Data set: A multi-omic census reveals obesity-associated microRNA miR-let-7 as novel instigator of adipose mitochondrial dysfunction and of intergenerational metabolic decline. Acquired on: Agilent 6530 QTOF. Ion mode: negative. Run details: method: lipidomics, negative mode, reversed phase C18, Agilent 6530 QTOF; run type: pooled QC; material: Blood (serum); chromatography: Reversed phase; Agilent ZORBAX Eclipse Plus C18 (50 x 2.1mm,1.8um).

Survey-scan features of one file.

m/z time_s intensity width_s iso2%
499.172 159 3.9e3 10 -
241.215 159 1.7e4 5 -
479.318 162 4.3e3 5 16
695.310 162 9.7e3 5 13
309.174 163 3.6e3 49 -
391.243 167 4.3e3 6 -
827.464 167 4.0e3 4 -
683.229 167 3.6e3 6 -
279.232 168 1.4e6 5 3
361.234 168 2.1e5 5 4
443.237 168 5.6e4 5 -
581.452 168 2.7e4 4 11
663.455 168 2.0e4 4 -
525.240 168 1.7e4 6 7
745.459 168 8.7e3 4 18
437.220 168 8.4e3 5 -
415.207 168 7.1e3 5 -
519.223 168 6.5e3 6 19
607.243 168 5.8e3 7 -
377.208 168 5.6e3 5 -
364.211 168 5.1e3 6 -
327.231 168 2.5e5 5 3
736.517 168 1.3e5 5 16
409.234 168 4.4e4 5 5
629.453 168 1.5e4 4 12
818.520 168 9.9e3 6 20
739.511 168 7.0e3 5 -
601.226 168 4.3e3 6 19
610.406 169 1.1e4 7 11
491.237 169 9.3e3 5 7
711.456 169 8.3e3 4 20
605.452 169 1.1e4 4 15
687.455 169 6.7e3 4 -
653.452 169 4.6e3 4 24
1200.236 169 3.5e3 5 -
303.231 170 3.0e5 5 3
385.234 170 4.9e4 5 5
467.237 170 1.1e4 5 -
463.206 170 3.7e3 6 -
549.240 170 3.8e3 6 -
267.231 173 2.2e4 6 -
762.533 173 8.2e3 5 23
268.234 173 4.4e3 6 -
489.276 173 5.4e3 37 -
349.234 173 4.2e3 6 14
479.370 173 3.5e3 6 -
445.198 175 1.1e4 20 -
313.076 176 1.7e4 4 17
339.231 178 3.8e4 5 -
605.404 179 6.9e3 5 -
329.247 182 3.0e4 5 5
340.217 182 8.1e3 2 -
391.207 182 7.3e3 6 -
255.232 182 1.7e6 5 2
337.234 182 2.8e5 5 -
419.237 182 9.5e4 5 4
615.456 182 3.3e4 4 10
533.453 182 3.1e4 4 8
501.240 182 3.0e4 5 5
697.459 182 1.6e4 4 14
413.220 182 1.3e4 5 -
495.224 182 1.2e4 5 8
583.244 182 1.0e4 6 8
353.207 182 8.7e3 6 -
779.464 182 7.8e3 5 15
577.226 182 7.2e3 5 9
691.443 182 6.9e3 4 17
411.249 182 6.4e3 5 -
773.447 182 5.5e3 4 -
367.245 182 5.1e3 5 -
659.230 182 4.7e3 6 -
435.211 182 4.4e3 5 23
855.450 182 4.1e3 4 -
893.677 182 4.0e3 4 19
609.440 182 3.6e3 4 -
313.190 182 3.6e3 5 35
861.467 182 3.5e3 5 -
665.246 183 3.6e3 8 -
143.021 183 3.6e3 127 -
387.250 185 6.8e3 5 -
305.246 186 4.3e4 5 4
417.319 188 5.2e3 5 -
588.428 188 6.2e3 8 -
537.378 189 6.2e3 6 -
590.443 190 1.5e4 10 -
329.247 191 3.6e4 4 4
411.249 191 7.2e3 4 -
609.259 193 9.7e3 7 -
423.266 193 4.0e3 5 -
521.239 193 1.1e4 6 10
889.722 193 7.2e3 4 22
603.242 193 6.3e3 7 -
661.470 193 5.9e3 4 19
339.207 193 5.8e3 6 -
1053.728 193 3.9e3 4 32
281.247 194 2.8e6 5 2
363.250 194 4.4e5 5 3
445.253 194 1.2e5 5 5
585.484 194 7.4e4 4 9
667.487 194 5.9e4 4 11
